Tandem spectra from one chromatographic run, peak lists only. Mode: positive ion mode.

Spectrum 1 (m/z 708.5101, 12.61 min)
83.081:35 101.058:31 159.113:31 197.110:31 207.128:31 217.187:35 217.206:33 226.950:44 255.229:34 365.133:999 366.138:229 367.156:48 379.254:42 398.274:34 427.273:36 439.206:60 455.316:37 466.295:46 495.261:337 496.263:84 551.325:632 552.321:190 607.392:385 608.396:262 609.399:58 639.474:37 643.537:37 663.453:567 664.455:230 686.791:58 687.138:75 687.458:75 705.463:58 705.570:65 706.137:89 706.595:52

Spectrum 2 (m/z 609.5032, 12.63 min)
125.092:29 131.070:32 135.111:28 175.118:33 193.128:30 199.105:28 253.215:171 254.231:29 256.230:25 257.216:26 258.220:29 259.161:38 263.243:37 267.152:30 269.240:30 272.975:29 279.113:28 281.246:27 282.310:26 283.269:41 299.160:48 309.278:44 311.247:33 323.199:25 336.966:31 337.108:61 341.044:25 352.866:41 353.263:42 371.362:29 449.307:31 476.051:39 606.458:30 607.454:24 607.528:141 609.503:999

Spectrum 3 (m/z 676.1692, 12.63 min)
115.071:32 117.087:47 157.117:25 159.136:26 176.132:39 183.095:22 233.168:73 234.183:24 235.160:33 273.185:33 281.246:44 291.208:58 309.277:66 310.279:22 333.198:20 337.101:346 338.105:36 365.133:999 366.138:76 407.303:20 447.290:21 448.302:21 505.343:31 551.329:139 554.364:26 607.390:298 621.416:47 663.451:534 664.464:25 672.556:20 673.530:58 674.553:29

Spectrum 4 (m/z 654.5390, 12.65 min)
133.103:21 147.116:20 167.106:32 189.123:23 283.258:33 284.257:35 307.197:31 307.256:29 309.279:70 311.115:21 317.170:126 327.230:41 337.102:999 337.169:21 338.106:548 339.110:78 340.198:23 341.219:29 342.203:20 343.224:24 371.249:31 382.296:26 651.555:75 652.507:29 652.559:80 654.532:203

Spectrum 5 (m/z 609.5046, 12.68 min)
133.095:44 145.100:32 149.131:38 158.960:26 160.110:35 192.139:38 200.948:37 209.112:60 215.171:24 226.947:87 233.109:42 253.215:30 256.233:62 264.267:27 264.310:24 267.157:51 270.975:25 279.329:29 283.261:27 311.267:26 311.297:27 312.287:31 326.316:29 327.236:33 337.107:60 346.248:33 374.300:24 511.419:26 520.579:30 550.484:26 563.399:29 588.995:37 606.497:38 607.375:29 607.521:139 609.502:999

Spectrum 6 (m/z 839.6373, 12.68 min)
99.078:107 107.083:170 115.069:173 117.086:95 175.129:203 186.115:99 214.147:95 215.143:136 226.942:189 233.179:106 245.186:95 269.251:128 291.208:185 311.295:558 312.287:97 355.312:119 369.234:98 380.244:168 389.244:179 400.250:102 447.275:206 466.320:116 481.332:96 488.327:118 505.334:266 554.859:148 554.893:96 555.362:112 617.452:111 679.464:96 795.547:159 836.659:129 836.705:196 837.621:290 837.733:165 839.643:999

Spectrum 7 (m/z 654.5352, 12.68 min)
95.079:22 151.108:45 195.101:34 251.162:21 283.259:43 304.195:22 309.277:28 317.167:76 327.220:27 337.102:999 338.103:427 339.112:37 343.215:21 345.197:27 345.232:25 369.237:62 371.251:25 373.233:20 592.480:35 651.543:94 652.505:25 652.549:36 652.571:41 654.532:132

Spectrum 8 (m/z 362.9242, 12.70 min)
87.039:52 90.974:228 105.030:999 106.034:103 119.079:55 145.066:60 151.087:56 158.958:159 159.994:52 163.073:792 164.066:55 226.949:51 243.098:223 284.263:68 315.209:54 360.226:76

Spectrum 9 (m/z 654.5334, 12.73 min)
139.109:20 195.099:33 277.182:25 283.260:53 295.198:27 307.264:30 317.168:117 327.218:26 337.101:999 338.108:475 339.110:90 341.177:23 343.220:35 371.249:29 651.559:126 652.501:26 652.549:82 654.539:213

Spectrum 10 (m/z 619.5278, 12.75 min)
145.096:24 149.128:15 151.098:23 174.948:17 175.102:17 187.148:18 201.156:13 204.178:19 211.088:26 213.164:16 226.106:28 281.241:31 282.318:16 283.259:13 291.204:13 304.919:15 307.340:19 309.279:24 311.285:16 322.949:16 333.202:19 337.210:15 358.048:23 366.133:15 374.195:24 438.292:14 447.288:25 467.308:23 469.368:13 475.374:17 496.320:16 561.362:15 571.571:18 617.426:30 617.493:36 619.523:999

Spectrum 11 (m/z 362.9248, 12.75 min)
90.973:219 105.029:637 105.056:75 106.035:281 106.068:85 158.961:217 163.072:999 164.075:410 164.117:108 179.074:143 205.162:65 223.060:101 239.150:102 243.101:398 295.060:75 361.166:70

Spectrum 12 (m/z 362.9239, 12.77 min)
90.974:90 105.030:897 106.029:58 106.059:73 158.961:143 163.071:999 164.075:175 226.944:101 228.168:65 243.097:203 284.023:76 295.087:76 360.353:89 361.223:61 361.261:62

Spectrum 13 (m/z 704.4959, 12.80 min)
99.078:91 109.059:34 117.085:35 157.118:40 175.133:85 176.133:38 211.220:33 226.944:47 229.193:32 233.174:98 270.706:36 273.183:59 302.209:37 311.304:32 344.218:36 365.134:999 366.136:159 387.241:47 389.268:36 397.378:33 407.298:42 429.287:36 430.902:52 445.273:49 447.292:42 503.323:32 505.336:59 621.406:34 663.451:40 678.447:39 679.450:40 701.525:44 701.601:49 702.522:51 702.570:37 702.616:69

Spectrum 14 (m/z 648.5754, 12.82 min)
255.228:133 256.235:44 283.265:71 297.273:36 337.056:31 337.103:999 338.106:120

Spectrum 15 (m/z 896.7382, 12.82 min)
153.124:120 191.101:77 195.106:65 195.133:70 201.159:95 226.942:72 233.022:65 233.169:88 244.158:64 282.208:73 283.259:999 284.258:109 285.186:72 315.357:65 318.182:85 339.260:65 409.254:84 413.311:66 416.339:72 422.316:92 444.254:79 481.272:66 488.862:80 511.343:108 553.347:83 596.487:70 612.399:67 669.508:70 719.619:68 737.575:67 839.637:78 893.640:154 893.671:149 894.690:142 894.763:161 896.726:536

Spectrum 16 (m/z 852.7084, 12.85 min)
91.062:102 127.073:66 133.079:66 167.137:65 168.105:74 195.098:62 200.956:61 216.921:108 227.136:109 237.136:75 259.183:71 278.142:70 283.259:999 284.263:170 285.265:74 313.197:62 337.102:528 338.105:212 338.136:82 367.349:63 371.179:66 408.945:74 411.285:64 441.360:82 539.398:90 539.443:214 540.455:74 561.385:90 565.439:104 569.365:91 638.526:74 720.631:92 781.596:91 849.695:179 850.684:169 852.715:355

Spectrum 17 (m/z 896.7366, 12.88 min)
89.052:68 109.020:70 113.132:67 123.075:65 123.115:69 133.082:86 135.118:148 175.131:61 229.187:65 275.200:61 283.262:999 284.260:114 293.130:60 309.274:90 333.201:70 347.217:70 389.777:72 393.211:60 413.374:99 429.292:65 466.300:69 471.316:80 496.339:87 512.325:65 554.372:67 557.463:94 583.458:130 618.475:67 679.453:91 838.661:78 879.712:72 893.651:142 893.697:160 894.675:95 894.722:144 896.737:595

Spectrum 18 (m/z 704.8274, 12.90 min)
117.086:130 157.121:66 175.129:137 186.118:90 215.171:58 226.952:108 233.171:136 234.177:52 269.245:55 273.178:42 283.258:51 291.210:87 297.166:38 311.292:81 361.242:53 365.134:999 366.133:135 379.250:40 380.747:46 387.228:40 389.249:74 408.260:39 409.264:43 447.292:77 467.317:39 467.808:37 503.324:38 505.339:49 506.338:62 561.357:50 563.376:115 621.422:96 679.462:114 701.514:68 701.616:39 702.528:57

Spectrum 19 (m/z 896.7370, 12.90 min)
111.110:57 114.131:49 121.105:64 133.082:58 135.115:65 175.129:111 177.108:85 193.185:48 233.171:54 245.187:93 267.129:59 283.260:999 285.269:120 286.174:48 352.214:49 353.246:47 365.134:80 405.226:90 425.303:48 457.294:63 483.382:70 505.319:66 549.347:58 574.421:62 615.415:50 615.456:48 615.509:59 617.418:47 695.519:58 733.532:49 781.610:71 825.671:56 893.652:71 893.701:70 894.644:129 896.741:532

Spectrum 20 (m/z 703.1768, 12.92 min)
117.086:204 157.116:104 163.073:67 166.123:73 175.128:386 197.109:84 233.171:418 251.180:130 291.214:280 302.205:125 311.292:164 349.257:82 365.133:999 367.259:91 387.223:82 389.244:225 398.282:85 409.759:78 430.914:74 437.274:85 438.286:85 445.265:90 447.290:202 458.801:72 467.303:100 495.333:69 505.335:282 506.336:69 563.371:152 621.408:122 622.420:81 677.457:82 679.468:65 680.474:104 699.561:79 701.531:237

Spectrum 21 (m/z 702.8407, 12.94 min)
99.077:199 115.069:197 117.085:839 135.096:267 157.118:567 175.128:999 176.135:243 186.115:247 215.143:229 233.173:882 234.177:309 244.160:224 273.185:272 291.217:475 307.260:248 311.295:374 313.197:278 365.136:670 371.239:276 389.249:483 409.267:206 445.269:200 447.296:808 467.309:235 496.326:315 505.332:736 506.347:224 525.347:236 525.853:244 563.381:620 564.375:256 679.459:289 680.461:206 699.549:555 700.526:216 700.572:278

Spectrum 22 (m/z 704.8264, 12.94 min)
115.068:51 117.085:66 157.116:35 159.134:34 175.129:127 197.111:38 215.141:93 226.950:39 233.171:185 234.174:35 273.186:48 273.210:38 291.216:113 311.294:43 331.203:61 349.255:43 365.132:999 366.138:142 371.239:37 387.234:58 389.248:39 445.275:49 447.290:114 467.308:55 505.334:65 525.851:51 563.368:87 564.377:89 611.401:34 621.410:141 679.454:62 680.469:72 701.528:50 701.559:72 702.518:74 702.571:52

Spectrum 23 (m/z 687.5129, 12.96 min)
111.071:78 122.101:83 233.028:85 283.259:204 284.259:129 309.178:90 313.193:129 339.325:104 345.204:132 371.240:116 376.250:92 387.243:196 390.238:137 403.243:999 404.248:140 447.290:121 459.303:85 467.811:115 496.341:115 503.313:116 505.328:133 540.437:123 555.444:115 563.366:149 599.471:90 603.404:91 615.422:105 622.414:162 622.511:89 671.470:90 679.453:84 680.462:143 684.555:140 685.451:273 685.543:478 687.511:458

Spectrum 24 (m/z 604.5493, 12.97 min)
133.105:43 158.958:41 162.991:56 211.130:37 233.108:43 233.212:53 241.194:31 253.219:28 255.230:999 256.232:179 257.230:35 261.123:34 267.164:51 270.244:33 271.253:32 283.261:312 284.274:146 291.114:65 291.193:62 297.271:88 307.255:32 318.207:39 329.246:51 337.104:65 338.094:34 347.225:28 352.290:29 365.129:167 366.140:100 396.341:32 601.466:44 602.486:72 602.563:28

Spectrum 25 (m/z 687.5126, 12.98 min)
85.096:93 87.035:81 159.111:90 175.128:108 190.020:96 213.121:78 217.083:77 226.946:78 233.178:88 239.144:77 255.226:101 283.250:136 289.096:84 297.284:170 313.262:76 316.208:98 333.211:95 339.320:93 375.240:117 387.249:227 389.166:86 389.241:121 403.242:999 404.242:390 409.272:85 411.362:81 438.783:119 448.291:133 505.332:110 524.859:93 554.373:89 563.369:187 621.422:137 685.432:166 685.535:246 687.512:439

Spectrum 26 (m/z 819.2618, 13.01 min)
87.039:235 117.086:709 157.121:809 175.130:999 206.138:212 215.163:263 233.170:293 251.175:232 267.170:176 270.707:194 291.214:441 349.264:184 389.246:190 409.272:277 438.282:176 447.288:253 456.309:229 467.806:177 496.329:281 505.332:394 525.359:207 563.381:352 621.413:256 636.587:323 654.604:616 655.606:189 679.450:233 680.462:291 737.500:297 790.572:170 795.551:288 796.551:252 815.593:269 815.649:187 817.611:271 817.652:291

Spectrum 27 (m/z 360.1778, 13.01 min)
46.974:32 105.029:999 105.086:39 106.032:143 135.046:30 163.073:544 163.102:27 164.073:22 226.943:29 229.076:28 263.112:28 314.200:22 341.210:29

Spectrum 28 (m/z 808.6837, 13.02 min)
95.099:46 107.079:47 111.083:42 127.147:49 133.096:43 137.105:64 147.110:43 151.110:41 153.123:41 159.118:42 167.066:41 187.794:46 205.151:52 214.050:50 283.261:999 284.265:284 315.185:49 319.265:57 327.145:46 363.296:44 367.261:46 371.306:56 420.916:42 427.302:47 446.364:46 481.374:56 498.343:48 516.336:41 549.445:47 697.471:51 730.524:47 745.591:47 805.693:77 806.623:74 806.678:59 808.673:167

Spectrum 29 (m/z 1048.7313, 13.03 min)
115.072:97 117.088:125 157.117:420 175.132:152 186.123:252 200.120:124 206.131:112 223.084:112 231.156:159 234.184:99 256.156:99 273.181:345 291.244:93 313.201:100 331.730:168 337.105:183 360.242:89 445.323:114 465.354:94 466.346:116 484.342:127 563.886:105 621.418:137 679.465:120 795.541:129 853.588:144 855.531:131 911.637:99 1044.267:133 1044.777:155 1045.248:693 1045.745:999 1046.159:89 1046.249:568 1046.759:575 1048.732:964

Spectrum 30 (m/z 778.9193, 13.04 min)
87.039:180 99.077:173 115.070:273 117.087:592 157.119:345 159.135:272 175.131:999 215.156:212 226.949:151 231.160:125 233.178:425 247.829:240 251.187:217 252.166:127 306.204:131 317.881:138 349.250:164 349.769:149 389.242:231 438.299:215 447.294:320 465.344:182 505.333:499 544.908:140 561.365:149 563.370:479 574.390:160 616.443:163 621.415:146 622.419:148 679.459:299 690.953:137 737.502:215 738.512:230 776.589:167 776.631:167

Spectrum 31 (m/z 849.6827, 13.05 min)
56.929:40 79.050:46 107.081:94 123.113:57 135.111:41 137.090:40 145.099:85 198.900:43 205.115:45 206.042:45 207.127:41 209.124:51 226.951:49 239.175:46 267.166:46 279.226:45 283.260:999 284.263:157 303.237:47 311.197:50 327.294:40 341.284:44 414.378:41 415.332:41 420.074:44 423.359:46 480.377:39 493.339:42 554.858:46 563.405:39 565.418:51 655.088:45 783.613:48 823.968:46 847.691:159 849.673:191

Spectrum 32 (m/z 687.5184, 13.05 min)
125.092:84 133.080:83 141.087:93 157.119:112 169.103:100 234.124:99 318.138:90 323.298:99 329.212:90 335.261:90 337.100:90 339.329:133 345.198:115 375.211:106 375.252:108 380.244:105 387.245:134 401.246:84 403.243:999 403.892:95 404.240:157 409.259:98 438.799:97 445.287:90 465.373:131 505.325:235 520.388:83 563.374:200 564.383:94 581.455:91 598.498:100 621.416:91 623.418:89 684.547:87 685.542:176 687.519:315

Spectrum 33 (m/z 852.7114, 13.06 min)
85.100:38 112.113:33 113.128:26 117.085:28 133.077:26 175.119:28 183.211:55 195.144:32 201.159:41 251.121:30 271.251:30 283.261:999 284.262:160 325.126:28 337.097:45 340.305:28 363.225:34 370.856:29 415.343:27 417.297:26 441.343:26 454.297:29 465.981:32 475.255:27 530.400:36 534.458:28 536.217:29 566.421:65 567.429:36 577.500:29 653.449:34 795.551:29 849.674:87 849.762:31 850.700:127 852.712:319

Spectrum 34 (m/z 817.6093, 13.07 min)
101.093:231 115.071:395 117.086:638 157.120:646 175.132:999 186.117:277 195.109:174 195.147:231 203.185:187 215.143:289 215.163:244 233.170:710 234.174:203 244.159:197 264.174:220 273.202:176 291.212:582 311.209:156 362.261:184 380.250:155 389.255:261 425.376:154 447.300:391 448.285:187 505.335:555 505.364:321 563.378:399 583.399:177 621.416:262 654.590:210 679.468:200 680.469:154 737.506:271 795.539:413 814.640:199 815.625:217

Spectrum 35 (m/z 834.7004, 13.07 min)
117.084:140 133.096:88 149.055:90 149.089:91 186.124:90 217.115:93 226.950:90 233.180:119 244.162:112 283.257:90 294.863:86 295.218:95 309.236:86 309.275:999 310.283:264 311.288:286 312.287:226 318.218:115 353.343:133 362.931:124 399.351:86 447.292:96 522.319:136 541.361:89 549.432:254 550.424:97 551.345:108 553.347:123 562.345:103 679.461:142 713.551:87 784.868:86 831.614:170 831.678:308 832.685:192 834.707:550

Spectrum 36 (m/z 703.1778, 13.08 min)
115.071:339 117.087:643 137.104:139 157.119:456 166.125:146 175.130:875 186.122:377 206.137:138 215.144:365 233.173:614 244.164:322 273.184:438 291.212:475 302.206:225 302.711:136 313.198:144 331.221:151 365.133:999 380.247:261 389.251:294 438.285:429 447.290:822 448.293:138 465.346:138 467.809:193 496.337:235 505.334:433 506.342:187 554.371:195 561.359:143 563.378:346 564.379:272 621.417:446 679.460:581 680.458:224 701.534:233

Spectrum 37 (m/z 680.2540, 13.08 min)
337.102:430 338.106:80 365.134:999 366.139:228 367.139:22

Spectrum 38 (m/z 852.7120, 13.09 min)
117.088:28 121.099:30 136.120:28 158.969:30 173.113:28 175.143:50 177.112:57 187.142:26 191.100:31 191.187:27 214.168:26 215.172:34 226.949:40 258.930:29 271.237:27 279.266:28 281.239:31 283.261:999 284.266:162 285.273:25 291.151:27 302.200:33 337.099:79 340.226:25 424.247:25 427.304:28 488.315:27 523.369:33 525.359:31 539.444:36 565.428:44 848.684:45 849.602:30 849.682:117 850.685:88 852.711:194

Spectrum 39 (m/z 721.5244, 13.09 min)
89.054:69 93.064:83 99.081:91 113.057:65 127.043:87 151.104:81 153.089:125 164.147:74 189.112:73 191.099:69 195.096:67 216.919:105 226.950:68 229.159:70 251.180:73 281.168:70 281.241:144 298.969:72 310.284:100 337.102:169 340.110:71 377.218:68 379.908:87 381.105:78 397.204:69 411.357:84 421.351:94 435.288:142 437.309:305 438.309:127 439.311:85 526.352:66 587.653:77 609.397:371 719.582:176 721.529:999

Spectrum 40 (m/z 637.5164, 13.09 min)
90.968:78 101.052:92 105.066:68 107.085:126 135.109:102 159.102:78 170.125:67 184.884:75 200.948:98 226.948:276 232.105:87 233.079:79 253.215:175 253.874:68 264.931:66 277.140:76 281.137:85 283.264:127 310.302:67 311.285:136 325.197:827 327.331:65 329.205:121 336.874:90 337.102:999 338.111:138 353.240:796 365.130:234 381.280:117 497.481:88 545.359:75 623.597:73 634.552:193 635.377:80 635.521:220 637.514:406

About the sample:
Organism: Homo sapiens
Acquired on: maXis
Study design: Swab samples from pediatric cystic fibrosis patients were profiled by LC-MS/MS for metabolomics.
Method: maXis LC-MS/MS
Clinical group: pediatric cystic fibrosis
Data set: Pediatric CF samples
